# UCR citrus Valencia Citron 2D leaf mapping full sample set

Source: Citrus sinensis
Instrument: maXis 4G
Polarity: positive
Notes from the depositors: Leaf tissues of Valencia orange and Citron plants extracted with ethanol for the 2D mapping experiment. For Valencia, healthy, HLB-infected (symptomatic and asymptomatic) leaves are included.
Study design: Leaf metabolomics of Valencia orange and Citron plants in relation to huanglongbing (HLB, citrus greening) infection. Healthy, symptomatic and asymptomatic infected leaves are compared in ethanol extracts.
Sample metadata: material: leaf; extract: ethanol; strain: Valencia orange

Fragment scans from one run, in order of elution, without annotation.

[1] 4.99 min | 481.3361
30-100%:
115.0737 / 117.0880 / 175.1304
10-30%:
97.0626 / 99.0769 / 101.0986 / 223.0634 / 231.1595 / 233.1696 / 479.2376
0-10%:
100.0839 / 173.1158 / 176.1401 / 259.1376 / 291.2201 / 336.0189 / 351.1902 / 359.1549

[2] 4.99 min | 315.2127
30-100%:
313.1952 / 315.2149
10-30%:
282.0476
0-10%:
101.0227 / 166.0976 / 189.9735 / 206.7599 / 213.1624 / 283.1859 / 285.0864 / 304.9947

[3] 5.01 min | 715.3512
30-100%:
715.3524
10-30%:
493.1456 / 553.2910
0-10%:
223.0065 / 262.0232 / 292.1942 / 347.0605 / 347.0880 / 351.2461 / 352.2664 / 365.1606 / 405.2070 / 483.2127 / 554.3051 / 563.2145 / 577.2046 / 712.8494 / 713.3588

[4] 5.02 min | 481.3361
30-100%:
115.0728 / 117.0899 / 175.1305
10-30%:
87.0774 / 101.0940 / 185.1097 / 195.0977 / 231.1297 / 249.1391 / 260.1614 / 266.8059 / 345.2057 / 390.1851 / 421.1335 / 435.2471 / 457.3043 / 462.1031 / 464.7015

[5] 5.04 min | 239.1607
30-100%:
183.0973 / 225.0404
10-30%:
165.0849 / 184.1035 / 223.0617
0-10%:
75.0423 / 136.0694 / 158.1006 / 169.0583 / 177.1662 / 178.0826 / 193.1199 / 219.0878 / 223.1698 / 226.0388 / 227.0346 / 230.0600 / 233.0642

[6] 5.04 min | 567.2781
30-100%:
567.2728
10-30%:
156.0439 / 203.0497 / 250.0224 / 312.8431 / 362.9858 / 420.1176
0-10%:
127.0315 / 199.1328 / 215.0229 / 256.9882 / 281.1910 / 325.1274 / 359.1694 / 383.1716 / 395.9477 / 485.0717 / 564.3970

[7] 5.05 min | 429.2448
30-100%:
429.2454
0-10%:
101.0609 / 198.1602 / 205.0997 / 213.1448 / 263.1612 / 269.1034 / 270.0150 / 290.0380 / 298.1024 / 299.1245 / 313.1927 / 319.0323 / 357.1559 / 369.2219 / 425.0198 / 427.2194 / 427.2598

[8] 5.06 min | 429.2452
30-100%:
429.2471
0-10%:
134.1011 / 181.0836 / 184.1247 / 199.0601 / 211.1277 / 245.1334 / 249.1105 / 251.1128 / 298.1781 / 301.0979 / 319.1804 / 384.6548 / 392.1834 / 424.9676 / 426.1810 / 427.2166 / 427.2676

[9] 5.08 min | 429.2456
30-100%:
429.2449
0-10%:
167.0182 / 191.1016 / 223.9946 / 277.1697 / 329.1911 / 342.9498 / 345.0988 / 363.2065 / 369.2177 / 371.2435 / 408.1014 / 427.2173 / 427.2538

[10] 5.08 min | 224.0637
30-100%:
93.0681 / 177.0528 / 207.0325 / 208.0275 / 209.0099
10-30%:
149.0237 / 164.9813 / 167.0309 / 171.0233 / 180.9339 / 197.9677 / 210.0048 / 221.1830 / 224.0630
0-10%:
119.0816 / 190.9991

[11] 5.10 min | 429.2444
30-100%:
429.2450
10-30%:
427.2661
0-10%:
176.1539 / 177.0531 / 218.0974 / 222.0297 / 227.1238 / 238.1365 / 249.1633 / 263.0514 / 276.2287 / 323.9859 / 329.1867 / 358.1333 / 403.1031 / 411.0945 / 427.1346 / 427.2345

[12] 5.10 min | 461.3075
30-100%:
461.3083
10-30%:
459.2955
0-10%:
190.9280 / 215.1027 / 231.1505 / 240.0231 / 247.0896 / 292.1293 / 312.1104 / 335.0305 / 387.2395 / 399.0365 / 401.2308 / 405.1242 / 409.0482 / 433.8828 / 459.2151 / 459.6529

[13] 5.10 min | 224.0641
30-100%:
149.0208 / 177.0541 / 207.0331 / 209.0099
10-30%:
107.0461 / 171.0912 / 178.9655 / 179.0603 / 191.0010 / 208.0289 / 210.0064
0-10%:
75.0421 / 121.0267 / 151.0230 / 180.9796 / 183.0946 / 196.9772 / 207.1432

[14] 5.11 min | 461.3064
30-100%:
461.3073
10-30%:
459.2923
0-10%:
117.0923 / 131.0001 / 233.1753 / 331.1641 / 338.1159 / 353.1693 / 387.1938 / 403.2284 / 404.4132 / 407.2687 / 420.7594 / 430.2700 / 433.1146 / 442.5182 / 459.2495 / 459.4998

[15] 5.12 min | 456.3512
30-100%:
117.0886 / 175.1303 / 439.3207 / 456.3557
10-30%:
115.0729 / 176.1409 / 205.0190 / 217.0710 / 233.1788 / 234.1740 / 237.1380 / 269.1006 / 401.9636 / 454.2882
0-10%:
157.1202 / 234.1265 / 288.1516 / 440.3221

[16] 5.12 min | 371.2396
30-100%:
371.2400
10-30%:
283.1151 / 293.1326 / 295.1576 / 343.0809 / 344.9847 / 357.0987 / 369.2104
0-10%:
253.0389 / 271.9568 / 277.2111 / 296.0713 / 297.0754 / 298.9269 / 311.1526 / 339.0879 / 353.1996 / 353.9405

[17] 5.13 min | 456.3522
30-100%:
117.0881 / 175.1308 / 233.1696 / 439.3276 / 456.3548
10-30%:
99.0757 / 101.0958 / 119.0922 / 176.1320 / 213.1506 / 215.0573 / 291.2122 / 323.2611 / 349.2345 / 440.3396 / 454.3368
0-10%:
265.2034 / 374.0777

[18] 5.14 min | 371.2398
30-100%:
371.2373
10-30%:
125.0797 / 149.0093 / 168.0347 / 176.0220 / 178.0446 / 195.0591 / 235.0598 / 255.1214 / 270.9672 / 275.1613 / 314.0799 / 315.0704 / 340.0692 / 341.1517 / 343.0797 / 369.2134 / 369.2574

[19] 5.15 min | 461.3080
30-100%:
461.3069
10-30%:
459.2899
0-10%:
153.0804 / 175.1317 / 185.1080 / 185.1298 / 221.1191 / 265.1678 / 316.0343 / 337.0358 / 390.1664 / 427.8423 / 435.7173 / 440.3246 / 459.1788

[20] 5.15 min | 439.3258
30-100%:
117.0890
10-30%:
175.1310 / 233.1662
0-10%:
99.0729 / 117.9755 / 143.0808 / 158.1009 / 175.1654 / 176.1367 / 210.1186 / 257.1649 / 265.2025 / 297.1030 / 348.9481 / 356.2017 / 391.2469 / 419.2989 / 439.3318

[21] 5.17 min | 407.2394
30-100%:
407.2401
10-30%:
105.0498 / 241.0709 / 292.1249 / 309.1635 / 327.1701 / 365.1700 / 405.1476
0-10%:
99.0376 / 137.0159 / 163.1444 / 177.0528 / 186.0128 / 244.1331 / 287.0346 / 328.9168 / 368.0770 / 387.3052

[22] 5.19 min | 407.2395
30-100%:
405.1458 / 407.2364
0-10%:
139.1104 / 143.1019 / 149.0580 / 213.9836 / 220.9785 / 225.0346 / 231.1492 / 241.0660 / 265.1671 / 275.0870 / 305.0305 / 315.1536 / 329.6592 / 352.1698 / 390.1427 / 393.2711

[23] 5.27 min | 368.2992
30-100%:
117.0893 / 175.1283 / 351.2746 / 366.1003
10-30%:
176.1365 / 183.0841 / 233.1756 / 352.2744 / 366.1580
0-10%:
101.0599 / 118.0912 / 151.1066 / 155.0645 / 159.1367 / 277.2120 / 336.0473 / 340.9969 / 349.2104

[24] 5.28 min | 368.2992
30-100%:
117.0894 / 175.1346 / 351.2727 / 366.1001
10-30%:
233.1808 / 275.1921 / 291.2123 / 366.1522
0-10%:
101.0611 / 101.0962 / 159.1364 / 175.1008 / 235.1842 / 241.1996 / 258.1953 / 309.2020 / 352.2787 / 368.3004

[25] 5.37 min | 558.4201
30-100%:
117.0898 / 175.1324 / 233.1733 / 541.3937 / 542.4121 / 558.4253
10-30%:
115.0690 / 118.0910 / 176.1346 / 234.1708 / 240.0083 / 291.2082 / 310.2413 / 349.2479 / 350.2705 / 392.0254 / 407.2954 / 542.3730

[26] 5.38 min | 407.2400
30-100%:
407.2412
0-10%:
150.0131 / 185.0126 / 248.9120 / 275.9869 / 307.1428 / 322.1278 / 335.6872 / 356.1927 / 357.1481 / 357.6620 / 367.1682 / 373.2516 / 389.1166 / 397.0592 / 403.1345 / 404.1408 / 405.2351

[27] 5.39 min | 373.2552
30-100%:
373.2541
10-30%:
371.2377
0-10%:
105.0263 / 121.0574 / 143.0852 / 155.1051 / 181.1865 / 215.0424 / 227.0574 / 256.0378 / 261.0948 / 273.1420 / 274.0469 / 284.1148 / 316.1704 / 355.9933 / 371.1428 / 371.1931

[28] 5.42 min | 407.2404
30-100%:
407.2381
10-30%:
261.1080 / 327.1847
0-10%:
95.0864 / 101.0691 / 123.0334 / 157.0943 / 175.1304 / 177.0907 / 199.1241 / 202.0489 / 217.0424 / 261.0870 / 263.0514 / 305.0951 / 347.1272 / 390.1201 / 405.2367

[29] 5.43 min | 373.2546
30-100%:
371.2409 / 373.2556
0-10%:
146.0585 / 179.1526 / 181.1195 / 191.0562 / 192.9072 / 193.0128 / 203.0603 / 243.0417 / 250.1368 / 257.0792 / 261.0083 / 270.0408 / 275.1908 / 277.1177 / 317.0635 / 320.9305

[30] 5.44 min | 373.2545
30-100%:
371.2363 / 373.2559
0-10%:
81.0674 / 156.1149 / 177.0450 / 181.0795 / 197.0435 / 229.1086 / 261.1516 / 271.0915 / 276.2062 / 284.1245 / 320.0179 / 325.1686 / 327.0439 / 327.0892 / 371.0130 / 371.2955

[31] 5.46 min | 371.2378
30-100%:
371.2390
0-10%:
135.1166 / 143.0934 / 163.0494 / 233.0214 / 239.0511 / 243.1483 / 258.9663 / 271.9067 / 284.0817 / 310.1242 / 328.0805 / 343.1172 / 351.2406 / 353.1971 / 357.9110 / 367.2385 / 369.2237

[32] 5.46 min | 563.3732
30-100%:
561.3532 / 563.3696
10-30%:
560.3506
0-10%:
109.0965 / 127.0415 / 218.0198 / 233.1530 / 277.1724 / 281.0520 / 291.0347 / 315.1094 / 328.1036 / 425.1037 / 444.5312 / 485.2342 / 519.2101 / 520.0960 / 527.3621

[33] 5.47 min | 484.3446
30-100%:
101.0550 / 214.1045 / 217.1455 / 357.0976 / 467.3158
10-30%:
151.0377 / 159.0151 / 175.1349 / 187.1037 / 229.1375 / 257.0960 / 299.1163 / 323.0564 / 371.2429 / 430.0186 / 445.1648 / 468.3159 / 482.2837

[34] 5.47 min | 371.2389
30-100%:
371.2402
0-10%:
91.0517 / 119.0939 / 159.1378 / 179.0425 / 210.0245 / 232.0361 / 237.1502 / 256.9601 / 275.2014 / 277.2089 / 291.1171 / 303.1917 / 330.9384 / 345.0666 / 351.2534 / 356.0822 / 369.2277

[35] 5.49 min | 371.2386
30-100%:
371.2393
0-10%:
101.0563 / 175.1264 / 213.1305 / 266.0258 / 299.1535 / 309.9286 / 329.1916 / 334.7193 / 336.7216 / 338.1088 / 351.2656 / 352.2791 / 354.2337 / 356.0715 / 367.2946 / 369.2226 / 369.2481

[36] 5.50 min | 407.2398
30-100%:
407.2396
0-10%:
135.1166 / 145.1159 / 151.0733 / 175.0731 / 178.0550 / 202.1021 / 203.1785 / 232.1448 / 240.0400 / 267.8860 / 268.9751 / 324.9810 / 391.9751 / 405.1619 / 405.2137 / 405.2874

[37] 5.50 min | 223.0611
30-100%:
198.9772 / 199.0108 / 207.0292 / 208.0223 / 223.0629
10-30%:
158.9664 / 160.0915 / 191.0043 / 206.9905 / 209.0150 / 210.0164

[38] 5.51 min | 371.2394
30-100%:
371.2404
0-10%:
224.9947 / 225.1219 / 250.1375 / 255.1554 / 256.0833 / 264.0783 / 269.1747 / 270.1699 / 276.2358 / 306.1927 / 324.1124 / 352.2134 / 369.2239

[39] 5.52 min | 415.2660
30-100%:
415.2641
10-30%:
413.2418
0-10%:
117.0450 / 207.0739 / 226.8196 / 245.0906 / 255.1436 / 261.1011 / 315.0579 / 353.1124 / 381.1227 / 395.2393 / 404.1933 / 413.1917

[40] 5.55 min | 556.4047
30-100%:
115.0750 / 117.0896 / 175.1319 / 233.1755 / 556.4022
10-30%:
176.1346 / 231.1579 / 291.2143 / 405.2859 / 463.3402 / 553.2860 / 554.3759
0-10%:
161.1279 / 173.1123 / 199.0887 / 349.2570 / 423.0425 / 541.3902

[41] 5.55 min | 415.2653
30-100%:
415.2634
10-30%:
413.2474
0-10%:
177.0073 / 225.1512 / 267.8680 / 292.0926 / 299.1593 / 316.1004 / 319.9649 / 342.1855 / 353.9386 / 358.1975 / 388.2054 / 389.1445 / 407.1379 / 412.1262

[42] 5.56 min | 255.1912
30-100%:
255.1929
0-10%:
81.0659 / 94.0725 / 159.1141 / 207.1095 / 209.1910 / 225.0384 / 237.1818

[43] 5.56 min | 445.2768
30-100%:
445.2735
10-30%:
443.2955
0-10%:
132.9559 / 168.9796 / 209.1481 / 223.1244 / 264.0512 / 271.1293 / 343.1693 / 371.2556 / 385.2178 / 399.0490 / 402.0497 / 427.1757 / 443.6698

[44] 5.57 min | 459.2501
30-100%:
201.0523 / 217.1939 / 259.2039 / 333.2407
10-30%:
123.0808 / 129.0681 / 131.0841 / 173.1296 / 241.1934 / 247.9785 / 284.1224 / 334.2415 / 457.2754 / 459.2530
0-10%:
93.0717 / 129.0511 / 185.1232 / 215.1637

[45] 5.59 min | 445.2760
30-100%:
445.2752
10-30%:
181.0198 / 372.2495 / 392.8475 / 421.0863 / 443.2603
0-10%:
171.0123 / 171.1165 / 177.0166 / 247.0402 / 298.0858 / 356.0137 / 359.1056 / 367.1378 / 387.0915 / 401.0290 / 404.1255 / 429.2707

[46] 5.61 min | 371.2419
30-100%:
371.2398
10-30%:
369.2173
0-10%:
133.1080 / 151.1062 / 201.1539 / 252.0407 / 271.1230 / 275.2059 / 299.0438 / 317.1109 / 328.9092 / 333.2035 / 351.2446 / 369.2920

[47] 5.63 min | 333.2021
30-100%:
333.2047
10-30%:
177.0459 / 291.1944 / 331.1635 / 331.2160
0-10%:
105.0367 / 107.0833 / 179.0820 / 182.0116 / 275.1935 / 290.9685

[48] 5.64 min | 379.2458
30-100%:
379.2446
0-10%:
173.1163 / 211.0604 / 226.8383 / 273.1009 / 275.1289 / 279.9847 / 293.1876 / 304.0304 / 311.1593 / 318.1614 / 339.1328 / 341.1228 / 359.1622 / 376.7416 / 377.1149 / 377.2045 / 377.2699

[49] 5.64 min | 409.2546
30-100%:
409.2536
10-30%:
391.1781 / 407.1794 / 407.2051
0-10%:
88.0863 / 157.1037 / 165.1118 / 225.0443 / 240.1185 / 269.1782 / 285.1366 / 287.0532 / 297.1291 / 338.2043 / 364.2701 / 389.1243 / 407.7421

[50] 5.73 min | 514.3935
30-100%:
117.0909 / 514.4009
10-30%:
115.0675 / 175.1330 / 206.0275 / 221.1513 / 233.1716 / 321.6856 / 332.1746 / 352.2545 / 361.0317 / 373.1853 / 381.2806 / 487.1347 / 495.3422 / 497.3707 / 498.3681 / 512.3845

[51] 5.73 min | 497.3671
30-100%:
117.0897 / 175.1287
10-30%:
161.1349 / 176.1358 / 177.1302 / 191.0842 / 233.1789 / 234.1809 / 291.2126 / 345.1450 / 379.6802
0-10%:
177.0613 / 245.0244 / 297.1443 / 351.0733 / 385.2302 / 463.0114 / 495.2829

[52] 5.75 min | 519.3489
30-100%:
519.3500
10-30%:
517.3358
0-10%:
171.0615 / 175.1320 / 196.0778 / 201.0737 / 241.1357 / 249.1849 / 350.8838 / 363.1422 / 452.4955 / 497.3136 / 497.3650 / 498.4851 / 515.4084 / 516.4045 / 517.2841 / 517.4312

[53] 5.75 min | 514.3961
30-100%:
117.0871 / 175.1351 / 233.1732 / 381.1974 / 514.3964
10-30%:
125.0010 / 135.0823 / 177.0532 / 234.1621 / 246.0675 / 255.0876 / 320.0632 / 329.2410 / 367.1769 / 376.1474 / 397.1681 / 495.3672 / 497.3754

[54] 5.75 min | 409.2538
30-100%:
409.2546
10-30%:
117.0899 / 206.0950
0-10%:
119.0826 / 175.1339 / 183.0316 / 191.0097 / 193.1588 / 199.0363 / 203.0757 / 224.0444 / 231.0551 / 235.8742 / 264.0056 / 268.0387 / 390.9898 / 407.2159 / 407.3440

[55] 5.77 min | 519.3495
30-100%:
519.3494
10-30%:
517.3290
0-10%:
145.0534 / 178.0724 / 229.1573 / 247.1023 / 254.0781 / 261.2172 / 278.8836 / 313.1156 / 351.1841 / 362.1718 / 374.0995 / 403.2650 / 466.1206 / 516.4062 / 517.2642 / 517.3989

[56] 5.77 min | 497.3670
30-100%:
117.0881
10-30%:
87.0534 / 190.0504 / 193.0106 / 233.1778 / 241.1443 / 265.0728 / 268.0955 / 273.0854 / 283.0170 / 303.9366 / 333.1107 / 365.0692 / 374.0854 / 391.1235 / 396.4111 / 489.2249 / 497.3738

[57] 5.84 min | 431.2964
30-100%:
431.3011
10-30%:
429.2753
0-10%:
186.0070 / 216.0142 / 237.1292 / 240.0914 / 245.1460 / 275.1393 / 277.8324 / 297.0407 / 326.1870 / 387.0420 / 402.4403 / 405.1764 / 414.2777 / 423.7422 / 428.1209 / 429.3369

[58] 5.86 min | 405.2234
30-100%:
405.2250
10-30%:
277.2225
0-10%:
99.0770 / 149.1254 / 191.1035 / 207.1089 / 233.0596 / 256.0454 / 256.0956 / 271.0566 / 299.0633 / 330.1880 / 342.9552 / 367.2404 / 371.2632 / 385.1843 / 387.2485 / 390.2755

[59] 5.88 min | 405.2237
30-100%:
405.2220
10-30%:
251.0842 / 340.6512 / 347.1422 / 403.1370 / 403.2720
0-10%:
99.9869 / 143.0893 / 163.1348 / 189.0474 / 190.0538 / 211.0956 / 245.1520 / 248.9802 / 277.1361 / 329.0642 / 359.0486 / 403.1729

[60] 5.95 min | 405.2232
30-100%:
405.2199
0-10%:
117.0912 / 145.0994 / 148.1166 / 175.1262 / 215.0347 / 223.1367 / 278.0461 / 279.0869 / 311.1426 / 330.9455 / 332.0514 / 348.0734 / 367.0720 / 375.0713 / 376.0739 / 389.1677 / 390.0955
